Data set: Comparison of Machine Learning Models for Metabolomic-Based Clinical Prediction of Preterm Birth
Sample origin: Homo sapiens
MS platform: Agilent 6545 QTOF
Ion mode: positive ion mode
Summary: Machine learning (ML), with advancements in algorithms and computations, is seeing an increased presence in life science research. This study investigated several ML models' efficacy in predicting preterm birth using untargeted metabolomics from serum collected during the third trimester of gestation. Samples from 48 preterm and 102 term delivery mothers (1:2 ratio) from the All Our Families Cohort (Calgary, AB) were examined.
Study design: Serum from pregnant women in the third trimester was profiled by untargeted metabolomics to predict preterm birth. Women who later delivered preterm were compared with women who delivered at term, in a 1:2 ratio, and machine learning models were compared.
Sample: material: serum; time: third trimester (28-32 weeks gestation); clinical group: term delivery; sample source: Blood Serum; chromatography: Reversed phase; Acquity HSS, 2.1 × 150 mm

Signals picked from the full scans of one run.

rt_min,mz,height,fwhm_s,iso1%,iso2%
3.63,194.079,6.2e2,3,-,-
3.63,259.078,5.1e2,5,-,-
3.65,467.175,7.1e2,3,-,-
3.65,189.123,6.3e2,3,-,-
3.67,117.549,2.7e3,3,-,-
3.67,171.099,7.6e2,4,-,-
3.67,106.041,6.3e2,3,-,-
3.68,208.133,1.8e3,4,-,-
3.68,96.080,1.1e3,3,-,-
3.68,133.064,1.0e3,3,-,-
3.68,153.578,9.3e2,2,-,-
3.68,311.127,8.5e2,2,-,-
3.68,124.007,6.3e2,4,-,-
3.68,97.538,6.1e2,5,-,-
3.68,102.091,3.4e3,4,-,-
3.68,76.523,9.3e2,3,-,-
3.68,125.535,6.5e2,4,-,-
3.68,234.109,6.0e2,3,-,-
3.68,214.015,5.3e2,3,-,-
3.69,232.154,5.5e2,3,-,-
3.69,185.104,5.4e2,4,-,-
3.69,413.214,9.4e2,6,-,-
3.69,122.546,5.2e2,7,-,-
3.70,255.170,1.8e3,4,-,-
3.70,158.096,1.1e3,6,-,-
3.70,344.157,7.9e2,3,-,-
3.71,184.097,1.1e3,3,-,-
3.72,161.064,6.4e2,3,-,-
3.72,132.102,6.0e2,6,-,-
3.72,238.104,5.9e2,3,-,-
3.72,107.967,5.5e2,72,-,-
3.73,259.114,2.3e3,3,13,-
3.73,213.109,2.0e3,6,-,-
3.73,209.137,8.4e2,3,-,-
3.73,122.045,1.9e3,4,-,-
3.73,180.578,7.1e2,2,-,-
3.74,163.072,2.6e3,4,-,-
3.74,225.043,2.4e3,3,-,-
3.74,131.049,2.3e3,4,-,-
3.74,81.017,1.7e3,3,-,-
3.74,102.032,7.2e2,3,-,-
3.74,142.054,7.1e2,2,-,-
3.74,207.062,2.0e3,5,-,-
3.74,249.070,9.1e2,6,-,-
3.74,130.029,8.3e2,5,-,-
3.74,136.046,8.1e2,3,-,-
3.74,114.054,5.4e2,4,-,-
3.74,240.120,5.2e2,7,-,-
3.75,110.536,8.8e2,4,-,-
3.75,200.089,7.7e2,3,-,-
3.75,169.086,1.3e3,4,-,-
3.75,187.096,7.9e2,5,-,-
3.75,151.078,7.0e2,3,-,-
3.75,205.104,6.3e2,3,-,-
3.76,653.361,1.2e3,3,35,-
3.76,252.133,7.3e2,3,-,-
3.76,273.130,6.9e2,4,-,-
3.77,129.101,8.9e2,4,-,-
3.77,177.051,8.4e2,10,-,-
3.78,330.177,1.6e3,3,-,-
3.78,159.112,1.2e3,3,-,-
3.78,245.099,2.5e3,4,-,-
3.78,319.135,2.2e3,3,13,-
3.78,140.107,1.2e3,3,-,-
3.79,180.099,2.6e3,4,-,-
3.79,233.125,2.6e3,3,16,-
3.79,239.138,6.3e2,4,-,-
3.79,283.165,5.2e2,4,-,-
3.79,343.030,2.3e3,3,-,-
3.79,359.166,1.1e3,4,-,-
3.79,190.083,5.6e2,3,-,-
3.80,195.099,2.7e3,7,10,-
3.80,133.538,7.4e2,4,-,-
3.80,155.106,6.0e2,4,-,-
3.80,171.112,3.4e3,4,-,-
3.80,226.112,9.9e2,13,-,-
3.80,388.183,5.9e2,4,-,-
3.81,617.313,5.5e2,5,-,-
3.81,144.101,1.8e3,3,-,-
3.82,545.292,3.6e3,7,22,-
3.82,125.107,1.5e3,3,-,-
3.82,556.308,8.6e2,6,38,-
3.82,165.091,8.4e2,3,-,-
3.82,432.209,5.2e2,3,-,-
3.83,267.120,1.3e3,6,-,-
3.83,315.147,8.8e2,4,55,-
3.83,464.234,8.5e2,3,50,-
3.83,229.104,3.0e3,4,-,-
3.83,271.114,1.8e3,5,-,-
3.83,178.083,1.6e3,4,-,-
3.83,102.091,1.6e3,3,-,-
3.83,295.128,8.5e2,4,-,-
3.83,197.128,8.2e2,4,-,-
3.84,431.232,8.9e2,13,-,-
3.84,243.083,1.9e3,6,-,-
3.84,139.075,5.6e2,5,-,-
3.85,505.300,1.3e3,13,-,-
3.85,160.169,6.6e2,3,-,-
3.85,290.158,9.3e2,3,-,-
3.85,291.130,5.5e2,5,-,-
3.85,361.170,5.4e2,2,-,-
3.85,484.260,5.1e2,19,-,-
3.86,269.126,2.2e3,3,-,-
3.86,294.132,8.8e2,4,-,-
3.86,529.292,7.2e2,18,-,-
3.86,188.070,1.0e3,4,-,-
3.87,193.083,1.8e3,7,-,-
3.87,307.127,1.5e3,8,-,-
3.88,285.129,3.1e3,5,12,11
3.88,225.073,2.1e3,12,-,-
3.88,483.256,1.9e3,17,-,-
3.88,185.115,1.3e3,3,-,-
3.88,270.129,6.3e2,4,-,-
3.88,146.058,5.1e2,8,-,-
3.88,101.950,1.2e3,126,-,-
3.88,524.281,5.8e2,3,-,-
3.89,257.135,8.0e2,5,-,-
3.89,202.180,5.3e2,3,-,-
3.89,195.098,3.1e3,3,-,-
3.90,138.091,7.1e2,4,-,-
3.90,193.047,2.8e3,4,-,-
3.90,196.096,6.6e2,4,-,-
3.91,191.043,7.5e2,3,-,-
3.91,171.065,9.6e2,5,-,-
3.91,123.092,5.2e2,4,-,-
3.92,233.126,1.7e3,4,-,-
3.92,199.057,1.6e3,4,-,-
3.92,359.166,1.5e3,7,-,-
3.92,243.119,2.1e3,7,-,-
3.92,179.127,1.2e3,3,-,-
3.92,330.177,1.1e3,3,-,-
3.92,289.151,7.1e2,21,-,-
3.93,125.107,1.2e3,3,-,-
3.94,144.101,2.8e3,4,-,-
3.94,374.203,2.6e3,4,19,-
3.94,147.040,1.4e3,3,-,-
3.94,208.094,9.1e2,4,-,-
3.94,88.039,7.9e2,4,-,-
3.94,246.169,2.6e3,4,12,-
3.94,122.096,2.0e3,7,-,-
3.94,225.159,1.1e3,4,-,-
3.94,521.294,6.3e2,11,-,-
3.95,125.059,2.6e3,3,-,-
3.95,191.029,1.0e3,4,-,-
3.95,194.117,8.6e2,4,-,-
3.95,650.312,5.7e2,3,-,-
3.95,123.080,3.1e3,3,-,-
3.95,182.114,1.6e3,3,-,-
3.95,148.562,6.4e2,3,-,-
3.96,195.063,2.3e3,6,-,-
3.96,404.213,2.2e3,8,-,-
3.96,303.131,1.1e3,3,-,-
3.96,176.067,1.0e3,4,-,-
3.96,344.226,6.3e2,3,-,-
3.96,255.170,6.3e2,3,-,-
3.96,192.062,2.1e3,3,-,-
3.97,170.081,6.6e2,3,-,-
3.97,101.020,6.4e2,3,-,-
3.97,124.076,5.5e2,4,-,-
3.98,263.073,1.0e3,3,-,-
3.98,163.039,7.9e2,3,-,-
3.98,203.028,7.4e2,5,-,-
3.98,499.250,6.5e2,4,-,-
3.99,291.166,2.9e3,3,15,-
3.99,589.318,1.9e3,7,31,-
3.99,211.057,8.0e2,5,-,-
3.99,515.282,3.4e3,7,25,-
3.99,183.101,2.2e3,7,-,-
3.99,147.030,1.0e3,50,-,-
3.99,478.250,9.2e2,8,-,-
3.99,543.277,8.6e2,13,-,-
3.99,183.062,7.9e2,4,-,-
4.00,144.080,3.5e3,3,11,-
4.00,188.068,1.0e3,4,-,-
4.00,158.048,1.4e3,3,-,-
4.00,654.345,1.1e3,6,38,-
4.00,501.266,6.9e2,8,-,-
4.00,448.240,5.2e2,5,-,-
4.01,559.307,1.6e3,6,-,-
4.01,388.219,1.6e3,3,23,-
4.01,764.429,1.4e3,5,-,-
4.01,386.203,1.3e3,11,-,-
4.01,257.099,1.2e3,9,-,-
4.01,137.534,9.8e2,3,-,-
4.01,839.449,5.9e2,6,53,-
4.01,167.012,5.7e2,46,-,-
4.01,112.515,5.3e2,2,-,-
4.01,189.013,1.6e3,4,-,-
4.01,167.031,5.5e2,3,-,-
4.01,215.022,5.0e2,8,-,-
4.02,179.067,3.4e3,4,-,-
4.02,151.073,1.2e3,3,-,-
4.02,305.147,8.2e2,4,-,-
4.02,557.293,5.3e2,17,-,-
4.02,204.159,5.2e2,5,-,-
4.02,180.099,3.6e3,6,-,-
4.02,255.120,1.7e3,11,17,-
4.02,290.158,1.3e3,4,-,-
4.02,728.381,1.0e3,5,40,-
4.02,612.334,6.2e2,19,-,-
4.03,97.065,7.3e2,9,-,-
4.04,239.088,1.7e3,4,-,-
4.04,594.324,1.6e3,14,-,-
4.04,363.161,1.2e3,4,-,-
4.04,226.106,5.5e2,8,-,-
4.04,700.386,1.8e3,10,34,-
4.04,667.376,8.5e2,8,-,-
4.04,307.161,5.6e2,5,-,-
4.04,123.091,5.4e2,12,-,-
4.06,196.058,1.9e3,3,-,-
4.06,524.282,1.2e3,8,32,-
4.06,536.269,8.8e2,3,-,-
4.06,251.088,5.7e2,4,-,-
4.06,189.050,1.1e3,3,-,-
4.06,595.326,5.5e2,19,-,-
4.07,463.289,5.8e2,8,-,-
4.07,183.033,5.4e2,4,-,-
4.07,165.048,9.7e2,4,-,-
4.07,308.688,6.8e2,10,-,-
4.07,169.084,5.9e2,11,-,-
4.08,155.106,5.2e2,6,-,-
4.09,211.057,9.9e2,4,-,-
4.09,275.079,7.4e2,5,-,-
4.09,293.185,5.5e2,2,-,-
4.10,100.075,1.1e3,11,-,-
4.10,616.368,9.0e2,11,-,-
4.10,115.040,5.5e2,5,-,-
4.10,367.240,5.4e2,2,-,-
4.10,414.198,6.7e2,4,-,-
4.11,297.129,5.1e2,12,-,-
4.11,640.358,1.3e3,12,24,-
4.11,235.070,7.9e2,5,-,-
4.12,289.125,3.0e3,3,13,-
4.12,317.206,2.8e3,3,13,-
4.12,215.089,1.2e3,9,-,-
4.12,345.196,5.0e2,8,-,-
4.13,255.083,1.4e3,4,-,-
4.13,441.245,1.2e3,5,-,-
4.13,127.056,1.0e3,3,-,-
4.13,192.100,5.0e2,15,-,-
4.13,243.083,7.6e2,3,-,-
4.13,161.560,7.4e2,3,-,-
4.14,129.091,5.3e2,2,-,-
4.15,202.083,7.7e2,3,-,-
4.15,95.049,6.5e2,4,-,-
4.15,344.193,3.2e3,8,-,-
4.15,251.124,2.6e3,3,17,-
4.15,141.091,8.1e2,3,-,-
4.15,186.068,7.1e2,2,-,-
4.16,163.073,3.0e3,3,-,-
4.16,203.138,2.1e3,3,-,-
4.16,153.091,5.1e2,4,-,-
4.16,201.109,9.8e2,4,-,-
4.17,221.128,9.5e2,3,-,-
4.17,224.093,5.4e2,6,-,-
4.17,185.078,1.6e3,9,-,-
4.18,253.153,6.7e2,3,-,-
4.18,753.447,6.7e2,2,-,-
4.18,172.549,5.9e2,4,-,-
4.18,213.073,1.8e3,3,-,-
4.18,152.036,7.8e2,3,-,-
4.19,263.052,2.2e3,3,-,-
4.19,550.259,1.2e3,3,53,-
4.19,509.271,7.5e2,11,-,-
4.19,125.059,5.3e2,4,-,-
4.20,626.350,2.4e3,18,-,-
4.20,372.497,1.0e3,3,72,-
4.20,812.458,8.3e2,11,-,-
4.20,333.150,2.9e3,4,14,-
4.20,180.065,1.9e3,4,-,-
4.20,202.047,1.1e3,3,-,-
4.20,160.133,1.1e3,3,-,-
4.20,224.029,6.1e2,4,-,-
4.20,218.063,5.4e2,3,-,-
4.21,105.033,2.6e3,3,-,-
4.21,291.166,7.5e2,6,-,-
4.21,165.051,6.5e2,4,-,-
4.21,197.115,1.2e3,5,-,-
4.21,350.206,7.9e2,3,-,-
4.22,116.049,3.0e3,6,-,-
4.22,227.149,1.0e3,3,-,-
4.22,407.187,7.1e2,3,-,-
4.23,148.562,1.9e3,3,-,-
4.23,193.143,1.0e3,6,-,-
4.23,207.099,9.3e2,6,-,-
4.23,128.049,5.7e2,3,-,-
4.23,222.148,5.2e2,3,-,-
4.23,123.080,2.1e3,4,18,-
4.23,301.095,1.4e3,3,-,-
4.23,235.093,1.3e3,7,-,-
4.23,778.445,6.1e2,10,-,-
4.23,714.401,5.0e2,17,-,-
4.24,614.780,2.6e3,3,62,-
4.24,402.862,1.5e3,3,75,-
4.24,312.137,9.1e2,4,-,-
4.24,610.319,7.8e2,4,-,-
4.24,513.302,6.8e2,3,-,-
4.24,727.435,5.5e2,11,-,-
4.24,116.106,5.1e2,3,-,-
4.25,287.145,1.3e3,5,-,-
4.25,622.762,9.8e2,3,64,-
4.25,217.097,9.6e2,3,-,-
4.25,529.731,5.3e2,4,-,-
4.25,659.360,5.1e2,8,-,-
4.25,415.511,2.5e3,4,58,-
4.25,311.886,1.4e3,3,-,-
4.25,521.748,1.1e3,4,70,-
4.25,723.402,8.5e2,10,-,-
4.25,627.352,8.2e2,18,-,-
4.25,706.394,7.3e2,13,-,-
4.25,625.770,7.1e2,3,59,-
4.25,278.098,6.4e2,5,-,-
4.26,670.376,2.0e3,12,-,-
4.26,811.455,2.0e3,12,-,-
4.26,635.350,1.6e3,6,41,-
4.26,353.489,1.6e3,4,56,-
4.26,294.085,5.2e2,7,-,-
4.26,129.091,5.1e2,3,-,-
4.26,463.528,1.6e3,3,68,-
4.26,347.898,1.1e3,4,-,-
4.26,668.362,7.3e2,12,47,-
4.26,504.777,6.5e2,6,-,-
4.26,694.789,6.1e2,3,68,-
4.26,253.141,5.6e2,3,-,-
4.26,697.798,5.4e2,3,69,-
4.27,450.880,1.2e3,3,78,-
4.27,555.312,6.1e2,18,-,-
4.27,477.228,5.0e2,2,-,-
4.27,653.367,1.6e3,15,-,-
4.27,686.806,1.5e3,3,66,-
4.27,207.062,1.2e3,6,-,-
4.27,434.518,1.2e3,3,61,-
4.27,364.221,9.4e2,16,42,-
4.27,348.149,7.6e2,3,-,-
4.27,421.869,7.2e2,2,70,-
4.27,950.518,7.0e2,8,58,-
4.27,361.151,6.1e2,4,-,-
4.28,751.427,1.8e3,12,29,-
4.28,175.073,1.3e3,3,-,-
4.28,765.418,9.9e2,18,48,-
4.28,643.291,9.6e2,3,65,-
4.28,889.513,5.5e2,11,-,-
4.28,705.392,1.6e3,12,-,-
4.28,326.141,7.8e2,4,-,-
4.28,779.432,5.9e2,23,-,-
4.28,179.154,5.2e2,3,-,-
4.28,269.098,5.2e2,8,-,-
4.29,671.379,6.5e2,28,-,-
4.29,153.067,6.0e2,7,-,-
4.29,654.367,5.5e2,13,-,-
4.29,442.239,5.4e2,10,-,-
4.29,768.847,5.3e2,3,99,-
4.29,177.052,1.2e3,4,-,-
4.30,273.130,1.2e3,3,-,-
4.30,208.094,1.2e3,3,-,-
4.30,169.086,1.1e3,5,-,-
4.30,738.421,7.9e2,22,-,-
4.31,227.089,2.1e3,4,-,-
4.31,210.043,6.6e2,5,-,-
4.31,135.080,5.2e2,3,-,-
4.31,234.109,1.7e3,3,-,-
4.31,552.313,1.3e3,5,-,-
4.31,194.116,5.3e2,13,-,-
4.32,876.488,8.0e2,22,49,-
4.32,170.095,5.0e2,6,-,-
4.32,737.418,2.2e3,17,-,-
4.32,267.120,1.8e3,7,-,-
4.32,215.022,7.8e2,6,-,-
4.32,254.174,7.7e2,3,-,-
4.32,782.447,7.2e2,12,-,-
4.32,560.311,6.7e2,11,-,-
4.32,456.249,6.2e2,5,-,-
4.33,211.094,3.6e3,5,12,-
4.33,271.114,1.3e3,4,-,-
4.33,202.180,9.7e2,3,-,-
4.33,195.063,5.2e2,5,-,-
4.34,781.444,1.8e3,12,-,-
4.34,923.526,9.0e2,9,-,-
4.34,209.115,5.4e2,5,-,-
4.34,214.105,1.2e3,4,-,-
4.34,376.655,1.0e3,4,-,-
4.34,441.737,7.1e2,9,-,-
4.34,752.302,5.9e2,3,67,-
4.34,834.472,5.1e2,20,-,-
4.35,489.222,1.6e3,3,68,-
4.35,400.219,1.0e3,15,-,-
4.35,386.203,7.3e2,4,-,-
4.35,211.132,5.0e2,5,-,-
4.36,197.078,3.2e3,4,-,-
4.36,501.871,2.0e3,3,76,-
4.36,744.320,1.4e3,4,72,-
4.36,418.229,5.6e2,14,-,-
4.36,430.746,5.5e2,10,-,-
4.36,746.418,8.8e2,10,-,-
4.36,376.906,8.7e2,3,-,-
4.36,755.309,5.2e2,3,-,-
4.37,154.086,2.4e3,4,-,-
4.37,114.091,9.4e2,4,-,-
4.37,816.460,9.4e2,13,-,-
4.37,179.067,8.5e2,6,-,-
